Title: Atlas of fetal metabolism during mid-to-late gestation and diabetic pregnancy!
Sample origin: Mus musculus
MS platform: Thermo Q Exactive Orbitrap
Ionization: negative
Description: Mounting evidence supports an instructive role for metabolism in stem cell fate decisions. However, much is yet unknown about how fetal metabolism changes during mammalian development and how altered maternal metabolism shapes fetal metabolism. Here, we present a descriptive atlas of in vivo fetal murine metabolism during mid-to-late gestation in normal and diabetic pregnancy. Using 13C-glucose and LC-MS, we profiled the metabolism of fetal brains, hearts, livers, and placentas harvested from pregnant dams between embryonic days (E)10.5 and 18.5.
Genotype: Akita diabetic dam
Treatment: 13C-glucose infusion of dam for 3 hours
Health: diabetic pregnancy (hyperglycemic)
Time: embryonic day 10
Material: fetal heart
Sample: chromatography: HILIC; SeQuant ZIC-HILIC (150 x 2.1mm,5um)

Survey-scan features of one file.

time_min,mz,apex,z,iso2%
17.07,290.0160,1.5e4,-,-
17.07,297.1519,1.4e4,-,-
17.07,142.9616,1.3e4,-,-
17.07,178.9293,1.2e4,-,-
17.07,167.0523,1.1e4,-,-
17.13,194.9509,9.7e4,-,-
17.13,114.9501,2.6e4,-,-
17.13,182.9738,2.4e4,-,-
17.13,156.9068,2.0e4,-,-
17.13,254.9303,1.6e4,-,-
17.13,234.9315,1.4e4,-,-
17.13,118.0075,1.3e4,-,-
17.18,240.8888,1.6e4,-,-
17.18,347.9864,1.6e4,-,-
17.18,299.8622,1.2e4,-,-
17.18,160.9084,1.2e4,-,-
17.24,96.9584,1.9e4,-,-
17.24,182.9425,1.2e4,-,-
17.29,316.0436,1.5e4,-,-
17.35,94.9915,4.2e5,-,-
17.35,183.0282,4.1e4,-,-
17.35,282.9053,1.5e4,-,-
17.35,280.9041,1.5e4,-,-
17.35,194.9631,1.5e4,-,-
17.35,165.9418,1.3e4,-,-
17.35,238.8904,1.2e4,-,-
17.41,138.9399,3.3e4,-,-
17.41,236.9328,1.5e4,-,-
17.41,376.8588,1.2e4,-,-
17.41,258.9468,1.2e4,-,-
17.41,234.9560,1.0e4,-,-
17.47,222.9138,1.1e5,-,-
17.47,158.9425,1.1e5,-,-
17.47,180.9567,8.6e4,1,-
17.47,290.0282,5.4e4,-,-
17.47,234.9437,4.5e4,-,-
17.47,272.0178,3.4e4,-,-
17.47,294.9104,2.6e4,-,-
17.47,280.8722,1.8e4,-,-
17.47,260.9226,1.8e4,-,-
17.47,276.9004,1.4e4,-,-
17.47,189.9572,1.4e4,-,-
17.47,302.9042,1.4e4,-,-
17.47,426.8530,1.4e4,-,-
17.47,182.9270,1.3e4,-,-
17.47,247.9107,1.2e4,-,-
17.47,280.8811,1.1e4,-,-
17.47,342.8714,1.1e4,-,-
17.53,246.9288,8.4e4,1,17
17.53,312.0101,7.8e4,-,-
17.53,262.9069,4.7e4,-,-
17.53,300.9155,3.0e4,-,-
17.53,288.8856,2.6e4,-,-
17.53,306.8962,2.4e4,-,-
17.53,448.8347,1.9e4,-,-
17.53,355.9998,1.3e4,-,-
17.53,316.8920,1.3e4,-,-
17.58,224.9145,1.2e5,-,-
17.58,264.9074,1.0e5,-,-
17.58,328.8778,7.8e4,-,-
17.58,244.9047,6.0e4,-,-
17.58,394.8490,5.9e4,-,-
17.58,330.8792,5.3e4,-,-
17.58,310.8765,5.1e4,-,-
17.58,312.9007,4.5e4,-,-
17.58,306.9207,4.5e4,-,-
17.58,350.8687,4.0e4,-,-
17.58,352.8932,3.6e4,-,-
17.58,417.9739,3.1e4,-,-
17.58,378.8720,2.8e4,-,-
17.58,483.9454,2.3e4,-,-
17.58,239.9284,2.0e4,-,-
17.58,292.9083,1.9e4,-,-
17.58,182.9813,1.9e4,-,-
17.58,170.1000,1.7e4,-,-
17.58,454.8389,1.3e4,-,-
17.58,286.9214,1.3e4,-,-
17.58,240.9488,1.3e4,-,-
17.58,505.9894,1.2e4,-,-
17.64,120.9707,1.2e5,-,-
17.64,370.8711,8.2e4,-,-
17.64,291.8943,7.1e4,-,-
17.64,436.8429,7.0e4,-,-
17.64,438.8632,6.2e4,-,-
17.64,311.8901,6.0e4,-,-
17.64,303.9014,5.2e4,-,-
17.64,416.8407,4.5e4,-,-
17.64,250.9195,4.2e4,-,-
17.64,500.8120,3.1e4,-,-
17.64,418.8646,2.9e4,-,-
17.64,304.9000,2.7e4,-,-
17.64,146.9645,2.4e4,-,-
17.64,210.0792,2.4e4,-,-
17.64,258.9084,2.2e4,-,-
17.64,283.9054,2.0e4,-,-
17.64,589.9091,1.8e4,-,-
17.70,450.8400,6.8e4,-,-
17.70,364.8717,6.5e4,-,-
17.70,376.8636,6.1e4,-,-
17.70,397.8575,5.9e4,-,-
17.70,356.8835,5.6e4,-,-
17.70,336.8874,5.4e4,-,-
17.70,366.8836,5.1e4,-,-
17.70,462.8474,5.0e4,-,-
17.70,396.8596,4.9e4,-,-
17.70,417.8538,4.7e4,-,-
17.70,452.8502,4.5e4,-,-
17.70,323.8815,4.2e4,-,-
17.70,419.8653,4.1e4,-,-
17.70,478.8553,4.1e4,-,-
17.70,670.7526,3.9e4,-,-
17.70,503.8217,3.8e4,-,-
17.70,408.8532,3.6e4,-,-
17.70,442.8503,3.4e4,-,-
17.70,470.8352,3.1e4,-,-
17.70,313.9010,2.7e4,-,-
17.70,432.8557,2.5e4,-,-
17.70,568.8104,2.5e4,-,-
17.70,182.9760,1.4e4,-,-
17.75,182.9712,6.4e4,-,-
17.75,91.0385,4.1e4,-,-
17.75,558.8147,3.4e4,-,-
17.75,641.7720,3.0e4,-,-
17.75,715.7501,2.2e4,-,-
17.75,91.6367,2.1e4,-,-
17.75,117.0541,1.9e4,-,-
17.75,142.0494,1.7e4,-,-
17.87,99.9999,2.8e5,-,-
17.87,134.9840,9.5e4,-,-
17.87,182.9547,7.6e4,-,-
17.92,182.9361,8.5e4,-,-
17.92,746.7507,5.5e4,-,-
17.98,100.9565,2.7e5,-,-
17.98,200.9559,1.8e5,-,-
17.98,166.8979,1.1e5,-,-
18.08,123.9999,3.4e5,-,-
18.08,188.9068,3.0e5,-,-
18.08,228.8885,2.8e5,-,-
18.08,91.6364,2.4e5,-,-
18.08,100.9715,2.2e5,-,-
18.08,122.9462,1.7e5,-,-
18.08,163.0138,9.4e4,-,-
18.13,294.8508,4.0e5,-,-
18.13,100.9804,3.5e5,-,-
18.13,188.9020,3.2e5,-,-
18.13,334.8327,3.1e5,-,-
18.13,228.8832,2.9e5,-,-
18.13,122.9476,2.8e5,-,-
18.13,739.7569,2.6e5,-,-
18.13,162.9375,2.6e5,-,-
18.13,166.9340,2.6e5,-,-
18.13,163.9926,2.3e5,-,-
18.13,166.9811,2.2e5,-,-
18.13,140.9593,2.1e5,-,-
18.13,100.9694,2.0e5,-,-
18.13,184.9406,1.6e5,-,-
18.13,305.9184,1.6e5,-,-
18.13,369.3842,1.5e5,-,-
18.13,99.0411,1.3e5,-,-
18.13,367.8080,1.1e5,-,-
18.13,752.7639,9.4e4,-,-
18.18,465.8535,4.2e5,-,-
18.18,296.9177,3.5e5,-,-
18.18,416.8973,3.4e5,-,-
18.18,402.8822,2.3e5,-,-
18.18,845.2198,2.0e5,-,-
18.18,269.9576,1.9e5,-,-
18.18,73.9757,1.6e5,-,-
18.18,196.9543,1.6e5,-,-
18.18,357.9061,1.5e5,-,-
18.18,767.7474,1.2e5,-,-
18.23,294.8885,4.2e5,-,-
18.23,754.0793,4.2e5,-,-
18.23,334.8782,4.2e5,-,-
18.23,162.9809,3.9e5,-,-
18.23,188.9264,3.8e5,-,-
18.23,716.7845,3.8e5,-,-
18.23,229.0225,3.8e5,-,-
18.23,123.0017,3.7e5,-,-
18.23,228.9155,3.5e5,-,-
18.23,362.8899,3.5e5,-,-
18.23,189.0059,3.4e5,-,-
18.23,555.8225,3.2e5,-,-
18.23,286.9240,3.0e5,-,-
18.23,101.0106,3.0e5,-,-
18.23,323.9038,2.9e5,-,-
18.23,131.9662,2.9e5,-,-
18.23,401.0782,2.8e5,-,-
18.23,833.7393,2.7e5,-,-
18.23,79.8631,2.6e5,-,-
18.23,468.8534,2.5e5,-,-
18.23,162.9526,2.5e5,-,-
18.23,206.9805,2.4e5,-,-
18.23,440.8269,2.4e5,-,-
18.23,817.3951,2.3e5,-,-
18.23,199.9539,2.3e5,-,-
18.23,602.3053,2.2e5,-,-
18.23,294.8802,2.2e5,-,-
18.23,295.0370,2.2e5,-,-
18.23,103.4113,2.2e5,-,-
18.23,100.2170,2.2e5,-,-
18.23,334.8681,2.0e5,-,-
18.23,143.0057,1.9e5,-,-
18.23,873.3742,1.9e5,-,-
18.23,99.0047,1.8e5,-,-
18.23,211.9514,1.7e5,-,-
18.23,227.9467,1.7e5,-,-
18.23,84.9891,1.6e5,-,-
18.23,144.9926,1.5e5,-,-
18.23,180.9247,1.5e5,-,-
18.23,144.9540,1.5e5,-,-
18.23,604.3045,1.4e5,-,-
18.23,279.9279,1.4e5,-,-
18.23,440.9567,1.4e5,-,-
18.23,76.1979,1.4e5,-,-
18.23,760.0908,1.3e5,-,-
18.23,207.0271,1.2e5,-,-
18.23,206.8713,1.2e5,-,-
18.23,372.8914,1.2e5,-,-
18.23,114.9997,9.9e4,-,-
18.28,537.8301,4.4e5,-,-
18.28,568.8300,4.3e5,-,-
18.28,950.6840,4.2e5,-,-
18.28,431.8665,4.1e5,-,-
18.28,250.9388,3.9e5,-,-
18.28,400.6534,3.7e5,-,-
18.28,864.7120,3.6e5,-,-
18.28,727.7761,3.6e5,-,-
18.28,780.7562,3.5e5,-,-
18.28,202.9512,3.4e5,-,-
18.28,527.3269,3.3e5,-,-
18.28,724.7698,3.3e5,-,-
18.28,838.0538,3.2e5,-,-
18.28,769.7671,3.2e5,-,-
18.28,772.2417,3.1e5,2,-
18.28,663.8030,3.0e5,-,-
18.28,109.9843,2.9e5,-,-
18.28,161.9745,2.9e5,-,-
18.28,495.8392,2.8e5,-,-
18.28,91.2420,2.8e5,-,-
18.28,315.4005,2.8e5,-,-
18.28,792.2385,2.7e5,2,-
18.28,825.2232,2.6e5,-,-
18.28,183.0236,2.5e5,-,-
18.28,747.7841,2.4e5,-,-
18.28,166.8980,2.3e5,-,-
18.28,162.9035,2.3e5,-,-
18.28,408.8817,2.1e5,-,-
18.28,125.9793,2.1e5,-,-
18.28,800.7658,2.1e5,-,-
18.28,690.2724,2.0e5,-,-
18.28,73.7257,2.0e5,-,-
18.28,83.7239,2.0e5,-,-
18.28,261.9168,2.0e5,-,-
18.28,895.3639,1.9e5,-,-
18.28,140.9320,1.9e5,-,-
18.28,515.8476,1.8e5,-,-
18.28,388.8853,1.8e5,-,-
18.28,168.9715,1.8e5,-,-
18.28,311.9291,1.8e5,-,-
18.28,184.8993,1.6e5,-,-
18.28,811.7584,1.6e5,-,-
18.28,290.9313,1.5e5,-,-
18.28,246.8970,1.3e5,-,-
18.28,286.8894,1.3e5,-,-
18.28,401.0839,1.3e5,-,-
18.28,82.0851,1.2e5,-,-
18.28,141.0204,1.2e5,-,-
18.28,255.9416,1.2e5,-,-
18.28,856.2246,1.2e5,-,-
18.28,158.9870,1.1e5,-,-
18.28,141.0219,1.1e5,-,-
18.34,855.7219,4.2e5,-,-
18.34,789.4001,4.1e5,-,-
18.34,621.8123,4.0e5,-,-
18.34,970.6772,3.8e5,-,-
18.34,182.9985,3.6e5,-,-
18.34,886.7224,3.5e5,-,-
18.34,182.9872,3.4e5,-,-
18.34,480.8505,3.1e5,-,-
18.34,166.9314,3.0e5,-,-
18.34,420.8624,2.9e5,-,-
18.34,228.9794,2.8e5,-,-
18.34,321.9133,2.8e5,-,-
18.34,188.9496,2.7e5,-,-
18.34,122.9846,2.7e5,-,-
18.34,339.3946,2.7e5,-,-
18.34,822.7498,2.5e5,-,-
18.34,122.9720,2.5e5,-,-
18.34,188.9736,2.3e5,-,-
18.34,482.8689,2.3e5,-,-
18.34,334.9216,2.2e5,-,-
18.34,347.8624,2.2e5,-,-
18.34,184.9379,2.1e5,-,-
18.34,919.6936,2.0e5,-,-
18.34,140.9575,2.0e5,-,-
18.34,347.8106,1.9e5,-,-
18.34,860.0437,1.9e5,-,-
18.34,205.0057,1.8e5,-,-
18.34,312.8506,1.8e5,-,-
18.34,143.0310,1.8e5,-,-
18.34,312.9726,1.4e5,-,-
18.34,376.9414,1.1e5,-,-
18.39,122.9602,4.2e5,-,-
18.39,100.9868,4.0e5,-,-
18.39,686.2735,4.0e5,2,-
18.39,100.9806,3.6e5,-,-
18.39,164.9765,3.5e5,-,-
18.39,454.3498,3.4e5,2,-
18.39,162.9513,3.4e5,-,-
18.39,166.9486,2.7e5,-,-
18.39,141.9799,2.7e5,-,-
18.39,189.0088,2.3e5,-,-
18.39,123.0031,2.2e5,-,-
18.39,648.1150,2.1e5,-,-
18.39,473.8571,2.0e5,-,-
18.39,143.9899,2.0e5,-,-
18.39,100.9885,1.7e5,-,-
18.39,652.8125,1.5e5,-,-
18.39,710.2688,1.3e5,-,-
18.39,136.9815,8.6e4,-,-
18.44,270.9778,3.3e5,-,-
18.44,150.9609,3.0e5,-,-
18.44,274.9250,2.8e5,-,-
18.44,100.9750,2.3e5,-,-
18.44,248.9956,1.8e5,-,-
18.44,165.0130,1.6e5,-,-
18.44,100.9896,9.1e4,-,-
18.49,228.8404,2.9e5,-,-
18.49,188.8702,2.8e5,-,-
18.49,100.9976,2.6e5,-,-
18.49,188.9193,2.5e5,-,-
18.49,142.9807,2.5e5,-,-
18.49,122.9562,2.0e5,-,-
18.49,228.9048,1.9e5,-,-
18.49,122.9742,1.7e5,-,-
18.49,266.9282,1.7e5,-,-
18.49,149.9768,1.4e5,-,-
18.49,662.7714,1.2e5,-,-
18.49,162.9696,1.1e5,-,-
18.49,166.9411,9.1e4,-,-
18.54,228.9562,4.2e5,-,-
18.54,946.6600,4.0e5,-,-
18.54,100.9951,3.6e5,-,-
18.54,620.7813,2.9e5,-,-
18.54,673.7626,2.6e5,-,-
18.54,294.9629,2.6e5,-,-
18.54,166.9634,2.4e5,-,-
18.54,188.9232,2.4e5,-,-
18.54,587.7947,2.1e5,-,-
18.54,162.9844,1.9e5,-,-
18.54,693.7586,1.8e5,-,-
18.54,640.7759,1.6e5,-,-
18.54,184.9963,1.2e5,-,-
18.54,808.7498,1.1e5,-,-
18.54,140.9965,1.0e5,-,-
18.54,182.9367,8.3e4,-,-
18.54,158.9425,7.9e4,-,-
18.59,734.7320,4.3e5,-,-
18.59,339.8976,2.7e5,-,-
18.59,567.7994,2.7e5,-,-
18.59,356.3734,2.6e5,2,-
18.59,392.8793,2.5e5,-,-
18.59,286.9157,2.5e5,-,-
18.59,461.8354,2.3e5,-,-
18.59,409.3547,1.8e5,-,-
18.59,668.7603,1.6e5,-,-
18.59,606.7861,1.6e5,-,-
18.59,726.7446,1.5e5,-,-
18.59,224.9149,7.1e4,-,-
18.64,302.8896,3.1e5,-,-
18.64,424.8854,2.5e5,-,-
18.64,490.8559,1.5e5,-,-
18.64,596.8202,1.3e5,-,-
18.64,397.8619,1.2e5,-,-
18.64,630.7678,9.6e4,-,-
18.64,564.7953,7.7e4,-,-
18.70,383.8544,4.0e5,-,-
18.70,100.9943,3.1e5,-,-
18.70,456.8569,2.6e5,-,-
18.70,856.6701,2.3e5,-,-
18.70,469.8214,1.2e5,-,-
18.70,399.8617,1.2e5,-,-
18.70,244.9449,1.1e5,-,-
18.70,962.6332,1.1e5,-,-
18.70,465.8331,9.4e4,-,-
18.70,284.8973,8.4e4,-,-
18.75,424.8272,4.0e5,1,-
18.75,578.7699,3.7e5,-,-
18.75,644.7418,3.7e5,-,-
18.75,359.8691,3.1e5,-,-
18.75,371.8451,2.4e5,1,-
18.75,750.7057,2.3e5,-,-
18.75,622.7600,1.2e5,-,-
18.75,296.9393,1.2e5,-,-
18.75,540.7757,1.1e5,-,-
18.75,211.9559,9.9e4,-,-
18.75,477.8084,9.4e4,-,-
18.75,134.9839,9.0e4,-,-
18.75,252.9496,8.7e4,-,-
